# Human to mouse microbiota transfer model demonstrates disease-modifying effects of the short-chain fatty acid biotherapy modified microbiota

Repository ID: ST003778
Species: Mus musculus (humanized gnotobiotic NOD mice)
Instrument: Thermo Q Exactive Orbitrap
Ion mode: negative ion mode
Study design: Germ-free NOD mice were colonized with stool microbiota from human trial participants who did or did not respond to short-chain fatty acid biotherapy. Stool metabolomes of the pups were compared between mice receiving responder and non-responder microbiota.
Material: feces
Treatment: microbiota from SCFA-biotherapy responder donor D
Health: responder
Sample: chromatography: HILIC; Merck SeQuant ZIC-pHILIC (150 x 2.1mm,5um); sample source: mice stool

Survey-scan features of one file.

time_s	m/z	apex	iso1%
245	263.1297	2.6e6	-
245	327.2531	2.6e6	-
245	187.0966	1.9e6	-
245	342.2400	1.8e6	-
245	332.2519	1.7e6	-
246	596.3221	2.2e6	-
246	277.1745	1.9e6	-
246	361.2390	1.6e6	-
247	297.6579	2.4e6	-
247	551.3045	2.3e6	-
248	225.1856	2.7e6	-
248	524.2997	2.7e6	-
248	609.5095	1.9e6	-
248	461.3627	2.0e6	-
249	247.1343	2.2e6	-
249	483.2768	1.9e6	-
250	359.2800	2.6e6	-
250	376.1875	2.1e6	-
251	322.1167	3.0e6	-
251	397.1879	2.2e6	-
252	275.6320	2.0e6	-
252	326.2076	1.5e6	-
252	477.3037	1.5e6	-
253	551.3048	1.9e6	-
254	187.0965	1.5e6	-
254	92.0653	1.3e6	-
256	507.3138	2.9e6	-
256	340.1588	2.3e6	-
256	294.2158	1.8e6	-
256	459.2764	1.6e6	-
257	323.6262	2.4e6	-
257	340.1874	2.1e6	-
257	381.1568	2.0e6	-
257	225.1853	1.9e6	-
257	581.3261	1.9e6	-
257	322.1164	2.8e6	-
257	450.2618	2.7e6	-
257	321.2071	1.8e6	-
258	235.1702	3.0e6	-
258	398.1634	1.5e6	-
259	171.1389	2.3e6	-
259	283.2063	1.5e6	-
260	187.5902	2.5e6	-
260	411.1614	1.7e6	-
260	472.3178	1.3e6	-
260	315.1277	1.2e6	-
261	394.2303	1.8e6	-
261	390.2027	1.5e6	-
261	447.3122	1.2e6	-
262	199.1338	2.8e6	-
263	490.3611	2.3e6	-
263	371.2435	2.2e6	-
263	619.4212	1.8e6	-
264	389.2710	2.3e6	-
264	379.1408	1.9e6	-
264	489.3214	1.7e6	-
264	392.2167	1.7e6	-
264	188.0962	1.3e6	-
265	425.2512	2.8e6	-
265	94.9804	1.7e6	-
265	200.1736	1.5e6	-
266	482.3028	1.6e6	-
266	409.1961	1.3e6	-
267	487.3059	2.2e6	-
267	309.1458	2.1e6	-
267	353.1966	1.8e6	-
267	436.2826	2.6e6	-
267	431.3149	1.3e6	-
268	582.3373	1.7e6	-
268	401.2515	1.3e6	-
269	447.3113	1.7e6	-
270	442.2808	2.0e6	-
270	255.1602	2.0e6	-
270	461.3620	1.6e6	-
270	462.2971	1.3e6	-
272	596.3219	1.6e6	-
272	376.1869	1.3e6	-
272	353.2332	1.2e6	-
272	237.1242	1.1e6	-
273	390.2021	2.2e6	-
273	251.0557	1.3e6	-
274	403.2478	2.6e6	-
274	305.1068	1.8e6	-
274	394.2305	1.8e6	-
274	351.2173	1.7e6	-
275	374.1717	2.4e6	-
275	592.3205	2.2e6	-
275	941.5090	2.2e6	-
275	143.1076	2.2e6	-
275	311.1620	2.1e6	-
275	620.2991	1.8e6	-
275	463.3059	1.8e6	-
275	242.1761	1.3e6	-
276	445.1995	2.7e6	-
276	663.2665	2.0e6	-
276	261.1273	1.9e6	-
276	271.1667	1.7e6	-
276	377.1738	1.4e6	-
276	227.0831	1.0e6	-
276	279.1749	2.6e6	-
276	440.2677	2.2e6	-
276	447.3108	1.9e6	-
276	398.1644	1.8e6	-
276	413.2535	1.4e6	-
276	363.2175	1.1e6	-
277	259.1625	3.1e6	-
277	115.0762	2.4e6	-
277	112.9853	2.0e6	-
277	478.2920	1.9e6	-
277	415.1869	1.8e6	-
278	399.1918	2.9e6	-
278	239.0563	2.3e6	-
278	303.0906	2.1e6	-
278	329.1044	1.7e6	-
279	423.1773	2.8e6	-
279	423.2028	2.5e6	-
279	293.1510	2.1e6	-
279	475.2553	2.0e6	-
279	195.1021	1.5e6	-
279	257.1663	1.3e6	-
279	209.0824	9.0e5	-
280	450.2965	2.9e6	-
280	389.2531	2.7e6	-
280	340.1874	2.5e6	-
280	303.2174	2.5e6	-
280	601.2872	2.3e6	-
280	365.1962	2.2e6	-
280	154.0621	1.7e6	-
280	279.1544	1.6e6	-
280	203.1002	1.5e6	-
280	391.2478	1.4e6	-
280	277.1727	1.4e6	-
280	283.1892	1.2e6	-
280	323.1860	1.2e6	-
281	387.2379	3.1e6	-
281	340.2122	3.1e6	-
281	369.2276	2.9e6	-
281	393.2641	2.9e6	-
281	391.2117	2.8e6	-
281	128.0352	2.7e6	-
281	430.2252	2.6e6	-
281	197.1182	2.5e6	-
281	237.1133	2.5e6	-
281	211.0977	2.4e6	-
281	329.1970	2.3e6	-
281	355.2124	2.3e6	-
281	185.1182	2.3e6	-
281	339.1790	2.3e6	-
281	565.3237	2.3e6	-
281	193.1158	2.2e6	-
281	241.1447	2.2e6	-
281	489.2713	2.1e6	-
281	299.1864	2.1e6	-
281	522.2455	2.1e6	-
281	177.1025	2.1e6	-
281	185.0997	2.0e6	-
281	590.3056	2.0e6	-
281	323.1615	2.0e6	-
281	287.1859	2.0e6	-
281	381.2281	2.0e6	-
281	297.1708	2.0e6	-
281	201.1130	1.9e6	-
281	204.1076	1.8e6	-
281	443.2283	1.8e6	-
281	371.2065	1.8e6	-
281	379.2114	1.7e6	-
281	205.1156	1.6e6	-
281	219.0859	1.6e6	-
281	187.0968	1.6e6	-
281	379.1888	1.5e6	-
281	286.1771	1.4e6	-
281	231.5875	1.4e6	-
281	319.2124	1.4e6	-
281	341.6580	1.4e6	-
281	315.1274	1.3e6	-
281	141.0919	1.3e6	-
281	457.1900	1.1e6	-
281	243.1600	1.1e6	-
281	332.1202	1.0e6	-
282	269.1759	3.0e6	-
282	200.5940	2.9e6	-
282	303.1534	2.8e6	-
282	353.1967	2.7e6	35
282	306.1262	2.7e6	-
282	271.1549	2.7e6	-
282	468.2169	2.7e6	-
282	407.3367	2.5e6	-
282	403.2323	2.3e6	-
282	336.1562	2.2e6	-
282	203.5704	2.1e6	-
282	233.1016	2.1e6	-
282	323.6596	2.0e6	-
282	192.1079	2.0e6	-
282	326.1722	1.9e6	-
282	429.2481	1.9e6	-
282	583.2915	1.9e6	-
282	205.0983	1.8e6	-
282	267.1603	1.8e6	-
282	448.2377	1.8e6	-
282	419.1820	1.8e6	-
282	317.1151	1.8e6	-
282	244.1747	1.8e6	-
282	186.1258	1.7e6	-
282	390.1672	1.7e6	-
282	213.1132	1.7e6	-
282	635.5247	1.6e6	-
282	202.1286	1.6e6	-
282	120.0123	1.6e6	-
282	277.1231	1.4e6	-
282	215.6172	1.4e6	-
282	225.1606	1.4e6	-
282	461.2903	1.4e6	-
282	399.2014	1.3e6	-
282	428.2083	1.2e6	-
282	275.6323	9.8e5	-
283	540.2542	2.9e6	-
283	411.2044	2.3e6	-
283	471.2427	2.2e6	-
283	191.1001	1.9e6	-
283	193.0702	1.9e6	-
283	293.1329	1.8e6	-
283	654.2978	1.8e6	-
283	351.1815	1.6e6	-
283	515.1220	1.5e6	-
283	271.1285	1.5e6	-
283	227.1546	1.4e6	-
283	539.2485	1.3e6	-
283	209.1183	9.1e5	-
284	355.1756	1.6e6	-
284	266.1270	1.4e6	-
284	488.2385	1.3e6	-
287	395.1649	1.2e6	-
288	100.9853	8.3e5	-
289	365.2331	2.1e6	-
289	621.2658	1.6e6	-
289	377.2905	1.2e6	-
289	283.1306	1.2e6	-
289	619.4209	1.1e6	-
289	323.1615	7.7e5	-
290	314.2086	2.6e6	-
290	407.7813	2.1e6	-
290	272.0932	1.9e6	-
290	170.0948	1.9e6	-
290	214.1085	1.7e6	-
290	391.2477	1.4e6	-
290	255.1601	1.3e6	-
290	285.1344	1.3e6	-
290	360.1564	1.3e6	-
290	129.0920	1.2e6	-
290	428.1763	1.2e6	-
290	337.1411	1.1e6	-
290	335.1615	1.0e6	-
290	466.1969	9.8e5	-
290	426.1917	9.2e5	-
290	446.1566	8.7e5	-
291	235.1519	3.0e6	-
291	381.1929	2.7e6	-
291	247.5986	2.3e6	-
291	363.1516	2.3e6	-
291	364.1877	2.3e6	-
291	403.2037	2.2e6	-
291	639.3133	2.1e6	-
291	211.0975	2.1e6	-
291	193.0704	2.0e6	-
291	251.1610	2.0e6	-
291	319.2125	1.9e6	-
291	275.1866	1.9e6	-
291	349.1646	1.9e6	-
291	336.1563	1.8e6	-
291	603.3244	1.8e6	-
291	175.0975	1.8e6	-
291	187.0975	1.7e6	-
291	348.1580	1.7e6	-
291	169.0869	1.6e6	-
291	363.1812	1.6e6	-
291	325.1408	1.6e6	-
291	541.2593	1.6e6	-
291	209.1183	1.4e6	-
291	367.1774	1.4e6	-
291	395.1854	1.3e6	-
291	199.0974	1.3e6	-
291	303.1815	1.2e6	-
291	462.2983	1.2e6	-
291	236.0906	1.2e6	-
291	506.2451	1.2e6	-
291	237.1242	1.2e6	-
291	101.8198	1.2e6	-
291	431.2515	1.1e6	-
291	179.1003	1.1e6	-
291	391.2009	1.0e6	-
291	363.2377	1.0e6	-
291	323.1862	1.0e6	-
291	291.0541	9.6e5	-
291	101.8229	9.3e5	-
291	240.1333	8.4e5	-
291	316.1679	7.8e5	-
292	261.1271	3.1e6	-
292	157.0868	2.8e6	-
292	315.1811	2.5e6	-
292	401.2175	2.5e6	-
292	540.2551	2.4e6	-
292	465.2351	2.3e6	-
292	263.1405	2.3e6	-
292	326.1362	2.2e6	-
292	201.1132	2.2e6	-
292	327.1810	2.0e6	-
292	319.1314	2.0e6	-
292	289.1659	1.9e6	-
292	533.2618	1.9e6	-
292	403.2334	1.8e6	-
292	227.1038	1.7e6	-
292	357.1671	1.6e6	-
292	334.1771	1.5e6	-
292	405.1590	1.5e6	-
292	211.0813	1.4e6	-
292	261.1706	1.4e6	-
292	318.1501	1.4e6	-
292	202.1084	1.2e6	-
292	369.1923	1.2e6	-
292	279.1234	1.2e6	-
292	350.1719	1.1e6	-
292	227.0926	1.1e6	-
292	351.1805	1.1e6	-
292	269.1270	1.1e6	-
292	440.1810	1.1e6	-
292	443.2280	1.0e6	-
292	253.1194	1.0e6	-
292	234.0783	9.2e5	-
292	235.0814	8.3e5	-
292	338.1722	8.1e5	-
293	357.2142	3.1e6	-
293	115.0763	2.8e6	-
293	450.2250	2.4e6	-
293	349.2014	1.9e6	-
293	297.1470	1.8e6	-
293	375.2020	1.8e6	-
293	313.1654	1.7e6	-
293	503.2510	1.7e6	-
293	340.1524	1.7e6	-
293	298.1418	1.7e6	-
293	421.1610	1.7e6	-
293	451.2255	1.5e6	-
293	200.0927	1.5e6	-
293	353.1722	1.4e6	-
293	312.1568	1.2e6	-
293	271.1915	1.2e6	-
293	343.1529	1.2e6	-
293	391.1532	1.2e6	-
293	370.1961	1.1e6	-
293	143.0768	1.0e6	-
293	284.1127	1.0e6	-
293	261.1139	6.9e5	-
294	381.2280	1.9e6	32
294	299.1494	1.9e6	-
294	278.1031	1.6e6	-
294	255.1352	1.4e6	-
294	150.0846	1.3e6	-
294	440.1500	1.2e6	-
294	283.1188	1.1e6	-
294	404.1941	1.1e6	-
294	333.1481	1.1e6	-
294	259.0979	8.8e5	-
294	331.1758	7.9e5	-
294	427.1637	7.3e5	-
295	371.2190	2.9e6	-
295	639.1562	2.7e6	44
295	327.1019	2.4e6	-
295	228.1324	1.6e6	-
295	426.1592	1.6e6	-
295	367.1509	1.5e6	-
295	211.5680	1.1e6	-
295	284.1611	1.0e6	-
295	241.0717	9.7e5	-
295	297.1317	9.0e5	-
295	279.0872	8.3e5	-
295	293.0675	7.7e5	-
295	289.1111	2.3e6	-
295	304.0687	1.9e6	-
295	185.1057	1.7e6	-
295	273.1464	9.4e5	-
295	281.0669	8.5e5	-
295	255.0511	8.3e5	-
295	360.1779	8.1e5	-
295	325.0923	6.5e5	-
295	182.0822	5.4e5	-
296	310.1419	9.8e5	-
296	301.1785	6.8e5	-
296	393.2864	6.7e5	-
296	213.0769	6.4e5	-
296	290.1034	6.1e5	-
297	243.1599	1.1e6	-
297	247.1110	8.6e5	-
297	335.1248	7.9e5	-
297	223.0615	7.8e5	-
297	225.1606	5.6e5	-
297	315.2540	5.4e5	-
298	293.1509	2.5e6	-
298	399.1928	1.6e6	-
298	224.0927	1.5e6	-
298	257.0670	1.3e6	-
